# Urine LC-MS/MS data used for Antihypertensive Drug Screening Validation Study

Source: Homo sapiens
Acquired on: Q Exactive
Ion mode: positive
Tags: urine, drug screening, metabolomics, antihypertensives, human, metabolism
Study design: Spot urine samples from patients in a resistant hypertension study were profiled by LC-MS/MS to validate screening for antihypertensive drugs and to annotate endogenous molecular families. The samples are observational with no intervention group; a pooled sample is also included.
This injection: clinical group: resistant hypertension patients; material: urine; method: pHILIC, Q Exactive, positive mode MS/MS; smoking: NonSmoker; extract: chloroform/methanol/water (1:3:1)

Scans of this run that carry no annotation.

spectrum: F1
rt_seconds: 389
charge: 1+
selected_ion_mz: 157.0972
157.0964 12,
139.0860 8,
125.0706 78,
115.0870 73,
113.1081 15,
112.0747 10,
111.0554 8,
108.0443 29,
98.0602 10,
97.0757 14,
82.0653 8,
70.0650 100

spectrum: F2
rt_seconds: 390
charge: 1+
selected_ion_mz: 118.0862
118.0860 73,
100.0755 30,
76.0754 33,
59.0730 17,
58.0656 100

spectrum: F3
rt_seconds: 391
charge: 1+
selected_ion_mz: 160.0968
160.0969 89,
142.0867 37,
124.0763 7,
101.0598 4,
100.0757 46,
98.0963 100,
98.0603 33,
96.0809 3,
86.0597 11,
70.0652 20,
69.0335 8,
56.0498 4

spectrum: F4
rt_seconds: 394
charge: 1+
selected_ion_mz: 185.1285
185.1292 27,
144.0652 6,
143.1170 9,
126.0916 100,
125.1078 17,
100.0764 4,
98.0602 57,
70.0651 13,
69.0335 6

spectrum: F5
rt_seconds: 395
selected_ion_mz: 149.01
125.9976 100,
121.9668 5,
107.9868 4,
74.9784 3,
73.0650 4,
67.0544 15,
62.9294 54

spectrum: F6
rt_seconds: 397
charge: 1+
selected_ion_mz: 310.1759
265.1200 13,
248.0906 7,
247.1076 5,
147.0767 11,
136.0755 13,
130.0502 100,
129.0655 14,
101.0704 3,
91.0544 44,
84.0445 68,
83.0602 6,
56.0498 4

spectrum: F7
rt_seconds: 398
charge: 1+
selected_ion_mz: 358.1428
313.0835 20,
295.0740 17,
271.0732 39,
253.0636 8,
225.0691 19,
208.0442 100,
182.0264 10,
166.0322 68,
149.0055 22,
140.0161 85,
133.0525 8,
121.0102 11,
112.0215 6,
96.0443 21

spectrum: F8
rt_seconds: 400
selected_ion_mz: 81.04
54.0343 100,
53.9978 47

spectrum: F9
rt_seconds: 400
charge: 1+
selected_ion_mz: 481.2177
288.1600 5,
270.1489 6,
210.1291 3,
195.1052 3,
194.0958 4,
181.0895 3,
180.0813 6,
172.1115 100,
157.0889 4,
144.0800 16,
143.0732 36

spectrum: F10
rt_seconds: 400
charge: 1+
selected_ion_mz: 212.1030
170.0926 24,
166.0974 26,
153.0668 11,
124.0866 100,
123.0109 20,
109.0763 78,
97.0757 9,
96.0684 39,
95.0600 25,
90.0913 16,
83.0600 27,
72.0810 23,
68.0497 18,
58.0655 28

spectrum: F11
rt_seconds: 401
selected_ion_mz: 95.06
95.0599 23,
68.0496 3,
54.0343 82,
53.9977 100

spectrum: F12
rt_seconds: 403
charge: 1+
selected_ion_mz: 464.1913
270.1492 10,
224.1437 4,
210.1292 4,
195.1050 5,
194.0953 5,
181.0895 4,
180.0816 8,
172.1114 100,
167.0722 5,
157.0888 4,
156.0815 5,
144.0800 18,
143.0733 43,
115.0542 5

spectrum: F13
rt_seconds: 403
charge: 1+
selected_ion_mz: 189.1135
189.1130 89,
148.0867 50,
107.0604 100,
106.9040 10,
66.0341 51

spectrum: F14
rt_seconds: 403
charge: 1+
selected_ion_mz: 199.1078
199.1073 100,
181.0961 33,
163.0870 38,
158.1549 13,
135.0913 28,
133.0756 18,
125.0705 15,
121.0761 44,
111.1163 34,
109.0766 35,
108.0687 15,
70.0649 16,
69.0700 53,
66.0340 18

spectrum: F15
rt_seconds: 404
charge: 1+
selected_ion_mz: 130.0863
130.0867 44,
112.0757 100,
95.0495 3,
94.0649 5,
84.0810 46,
73.0282 7,
67.0544 6,
58.0655 17

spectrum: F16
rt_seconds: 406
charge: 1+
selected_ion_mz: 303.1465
303.1431 6,
274.1082 43,
261.1338 5,
244.1320 100,
230.1158 5,
214.0870 24,
197.0845 7,
188.1079 6,
187.0991 6,
186.0908 8,
174.0914 5,
172.0749 8,
159.0683 9,
143.0732 5

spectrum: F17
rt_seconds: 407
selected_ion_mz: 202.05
184.0967 5,
157.0964 4,
156.1612 3,
123.0677 100,
96.9832 3,
95.0733 19,
94.0651 44,
70.0649 4

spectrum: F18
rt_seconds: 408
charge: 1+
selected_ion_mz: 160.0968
160.0968 95,
142.0866 42,
124.0762 6,
101.0598 3,
100.0755 35,
98.0962 100,
98.0602 33,
96.0800 4,
86.0597 11,
70.0651 20,
69.0335 10

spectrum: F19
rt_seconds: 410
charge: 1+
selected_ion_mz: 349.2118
304.1519 13,
286.1430 4,
188.1079 100,
160.0757 8,
159.0680 38,
130.0654 33

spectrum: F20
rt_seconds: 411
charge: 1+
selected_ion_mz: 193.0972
152.0712 100,
111.0441 13,
110.0597 73,
92.0496 6,
65.0386 22,
59.0493 11

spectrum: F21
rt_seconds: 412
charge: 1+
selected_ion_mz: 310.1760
265.1161 15,
248.0914 7,
247.1084 4,
147.0770 10,
136.0755 12,
130.0502 100,
129.0655 13,
91.0544 40,
84.0445 63,
83.0603 6

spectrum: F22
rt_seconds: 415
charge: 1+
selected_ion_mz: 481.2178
481.2151 3,
464.1874 10,
313.0844 23,
288.1599 15,
270.1491 6,
265.1166 6,
194.0961 4,
181.0894 4,
180.0812 7,
172.1115 100,
157.0888 4,
152.0713 4,
144.0816 16,
143.0732 35

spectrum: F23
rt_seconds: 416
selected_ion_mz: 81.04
54.0343 100,
53.9978 30,
53.0389 8

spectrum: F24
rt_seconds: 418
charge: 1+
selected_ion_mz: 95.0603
95.0600 15,
54.0343 95,
53.9977 100

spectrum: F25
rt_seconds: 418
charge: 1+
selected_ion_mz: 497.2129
462.1812 9,
444.1693 3,
286.1429 9,
268.1347 4,
244.1309 20,
226.1236 25,
197.0844 4,
196.0754 4,
188.1078 100,
170.0965 20,
160.0757 5,
159.0681 45,
154.0649 4,
130.0657 3

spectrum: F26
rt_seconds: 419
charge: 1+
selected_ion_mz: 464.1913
270.1490 9,
210.1289 4,
195.1049 3,
194.0957 4,
181.0897 4,
180.0812 8,
172.1114 100,
167.0739 3,
157.0887 5,
156.0814 4,
144.0816 19,
143.0731 45,
117.0571 4,
115.0541 4

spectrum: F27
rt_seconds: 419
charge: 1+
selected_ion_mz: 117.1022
117.1027 24,
100.0752 53,
74.0963 100,
73.8899 3,
72.0444 70

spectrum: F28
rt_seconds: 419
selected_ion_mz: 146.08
122.9696 41,
121.9666 50,
87.0441 4,
86.0604 84,
69.0335 3,
62.9294 100

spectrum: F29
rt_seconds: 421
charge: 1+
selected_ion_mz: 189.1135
189.1128 74,
148.0868 40,
107.0604 100,
66.0341 44

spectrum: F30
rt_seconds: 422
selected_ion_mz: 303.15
274.1084 44,
244.1321 100,
230.1170 6,
226.1244 5,
216.1373 5,
214.0872 26,
197.0847 7,
196.0757 6,
188.1080 8,
187.0996 5,
186.0910 8,
172.0751 10,
159.0685 7,
143.0734 11

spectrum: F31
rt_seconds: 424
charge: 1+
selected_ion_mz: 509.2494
288.1600 9,
270.1489 6,
172.1111 100,
144.0812 11,
143.0729 23

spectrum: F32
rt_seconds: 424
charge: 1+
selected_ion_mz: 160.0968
160.0968 90,
142.0867 37,
100.0755 29,
98.0961 100,
98.0602 28,
96.0808 6,
86.0596 10,
70.0650 15,
69.0334 8

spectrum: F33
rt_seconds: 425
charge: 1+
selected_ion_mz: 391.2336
286.1426 100,
226.1235 34,
222.1264 35,
212.1427 16,
207.1056 6,
196.1118 11,
195.1050 6,
183.1056 6,
182.0969 15,
180.0813 12,
168.0796 29,
167.0742 6,
154.0649 10,
149.0230 40

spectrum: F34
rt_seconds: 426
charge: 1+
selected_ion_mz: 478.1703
302.1398 68,
284.1285 40,
243.1255 26,
242.1184 57,
228.1043 25,
224.1087 16,
214.0873 10,
194.0983 9,
186.0908 100,
180.0814 13,
168.0801 20,
167.0724 19,
158.0964 13,
144.0816 9

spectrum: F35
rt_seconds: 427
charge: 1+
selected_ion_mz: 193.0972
152.0711 100,
111.0441 13,
110.0596 69,
93.0333 3,
92.0495 8,
65.0386 18,
59.0493 6

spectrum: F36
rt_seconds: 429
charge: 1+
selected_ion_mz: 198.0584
198.0585 35,
180.1024 6,
156.0478 64,
152.1068 5,
152.0712 4,
150.0549 5,
141.0237 10,
123.0444 4,
109.0524 78,
109.0287 10,
108.0441 100,
96.0443 6,
81.0336 5,
80.0498 29

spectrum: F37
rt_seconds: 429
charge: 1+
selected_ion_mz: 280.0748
151.0324 100,
130.0501 31,
118.0530 7,
93.0572 12,
88.0391 10,
84.0443 26,
56.0497 22

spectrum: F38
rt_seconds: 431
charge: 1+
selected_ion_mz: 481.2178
305.1562 10,
287.1463 27,
286.1432 10,
227.1267 9,
212.1048 10,
211.0974 9,
197.0816 13,
196.0756 10,
189.1105 100,
188.1081 91,
172.1116 39,
160.0713 42,
159.0684 50,
143.0734 16

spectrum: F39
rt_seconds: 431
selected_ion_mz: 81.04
54.0343 38,
53.9978 17,
53.0391 100

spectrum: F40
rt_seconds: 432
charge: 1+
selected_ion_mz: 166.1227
166.1219 100,
148.0751 4,
110.0600 10,
96.0445 93,
71.0856 5,
53.0023 4

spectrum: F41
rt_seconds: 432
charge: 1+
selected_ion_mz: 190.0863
190.0859 48,
162.0553 100,
146.0607 3,
134.0599 3,
116.0500 26,
89.0384 20,
81.0332 48,
53.0388 7

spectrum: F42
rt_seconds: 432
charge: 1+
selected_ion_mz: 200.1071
200.1079 55,
182.0994 3,
164.0897 4,
105.0695 100,
103.0539 16,
81.0337 3,
79.0541 20,
53.0391 6

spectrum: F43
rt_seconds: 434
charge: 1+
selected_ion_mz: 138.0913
138.0909 100,
123.0677 26,
110.0598 30,
108.0442 3,
96.0443 33,
95.0732 1,
94.0649 5,
82.0652 3,
80.0491 2,
68.0496 1,
67.0419 2

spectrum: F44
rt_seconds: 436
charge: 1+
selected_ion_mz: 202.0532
202.0522 47,
138.0554 4,
123.0677 100,
95.0732 19,
94.0649 41,
80.0498 6

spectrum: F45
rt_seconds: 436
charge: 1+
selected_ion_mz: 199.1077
199.1073 100,
181.0965 47,
169.0598 14,
163.0872 50,
152.0710 80,
135.0917 42,
133.0757 26,
130.0502 10,
125.0706 17,
121.0761 57,
109.0764 38,
108.0676 13,
80.0491 9,
66.0341 13

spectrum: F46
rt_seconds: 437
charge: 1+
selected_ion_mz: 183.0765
183.0774 93,
165.1030 5,
140.0587 5,
137.0701 16,
124.0631 6,
123.0550 100,
122.0472 4,
109.0763 4,
109.0472 5,
108.0442 6,
107.0606 18,
96.0676 9,
95.0602 14,
54.0342 5

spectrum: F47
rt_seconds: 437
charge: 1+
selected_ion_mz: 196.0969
196.0962 44,
178.0858 21,
150.0914 10,
125.0230 45,
121.0483 20,
121.0282 16,
120.0442 7,
97.0286 9,
93.0526 6,
92.0497 6,
81.0338 100,
79.0180 17,
65.0388 6,
53.0391 12

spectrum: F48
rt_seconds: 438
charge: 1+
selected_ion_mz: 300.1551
300.1557 13,
168.1134 98,
150.1022 9,
124.0762 5,
112.0870 23,
95.0601 100,
85.0286 9,
83.0600 3,
69.0698 4,
68.0496 8,
57.0336 5

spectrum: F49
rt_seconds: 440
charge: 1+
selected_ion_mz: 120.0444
120.0440 71,
110.0597 5,
92.0497 100,
65.0388 63

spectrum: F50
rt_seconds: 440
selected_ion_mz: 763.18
266.0811 9,
250.0550 23,
249.0530 64,
233.0311 25,
232.0287 68,
153.0737 25,
152.0710 100,
111.0631 9,
111.0442 3,
110.0596 55

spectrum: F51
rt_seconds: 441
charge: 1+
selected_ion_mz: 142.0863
142.0866 100,
114.0554 4,
96.0810 66,
86.0597 3,
82.0646 3,
81.0338 6,
68.0498 80,
56.0499 5

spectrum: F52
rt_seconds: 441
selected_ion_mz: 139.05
139.0494 3,
121.0395 100,
111.0631 3,
93.0446 42,
66.0341 8

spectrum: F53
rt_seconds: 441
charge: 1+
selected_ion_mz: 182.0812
182.0808 68,
164.0716 87,
154.0867 16,
136.0756 100,
126.0555 28,
122.0601 8,
118.0653 18,
117.0571 6,
109.0526 6,
108.0444 46,
96.0443 8,
94.0650 6,
91.0547 15,
80.0493 17

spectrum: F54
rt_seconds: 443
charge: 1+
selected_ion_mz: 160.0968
160.0960 39,
142.0866 100,
117.0569 12,
114.0909 14,
101.0598 7,
100.0755 100,
98.0962 19,
96.0809 25,
96.0444 18,
86.0597 39,
70.0650 19,
68.0497 28,
56.0498 8,
55.0543 7

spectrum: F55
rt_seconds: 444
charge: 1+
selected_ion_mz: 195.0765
120.0440 100,
92.0497 33,
65.0388 19

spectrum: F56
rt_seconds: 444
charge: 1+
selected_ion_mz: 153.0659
153.0650 100,
136.0393 3,
126.0554 23,
122.0242 3,
111.0631 4,
110.0599 18,
108.0442 4,
96.0444 5,
96.0158 5,
95.0129 5,
92.0498 8,
80.0491 5,
67.0414 3,
53.0389 3

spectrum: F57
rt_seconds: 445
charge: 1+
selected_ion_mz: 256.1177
256.1191 36,
239.1376 5,
197.0450 13,
193.1323 5,
113.0236 3,
95.0126 16,
85.0288 100,
84.0805 5,
60.0812 5,
57.0336 4

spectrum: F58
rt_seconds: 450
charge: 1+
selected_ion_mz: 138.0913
138.0909 100,
123.0677 8,
120.0441 5,
110.0598 25,
96.0809 1,
95.0734 5,
94.0650 7,
93.0574 7,
92.0496 3,
82.0655 2,
80.0498 2,
67.0544 2,
65.0387 2

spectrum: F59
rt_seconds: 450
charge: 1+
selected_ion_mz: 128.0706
128.0713 37,
110.0597 5,
97.0294 3,
86.0960 3,
86.0597 93,
82.0653 100,
57.0447 10,
55.0547 14

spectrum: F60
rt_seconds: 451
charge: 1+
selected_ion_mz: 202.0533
202.0522 43,
184.0424 3,
138.0553 4,
123.0677 100,
95.0732 19,
94.0649 35,
80.0497 6
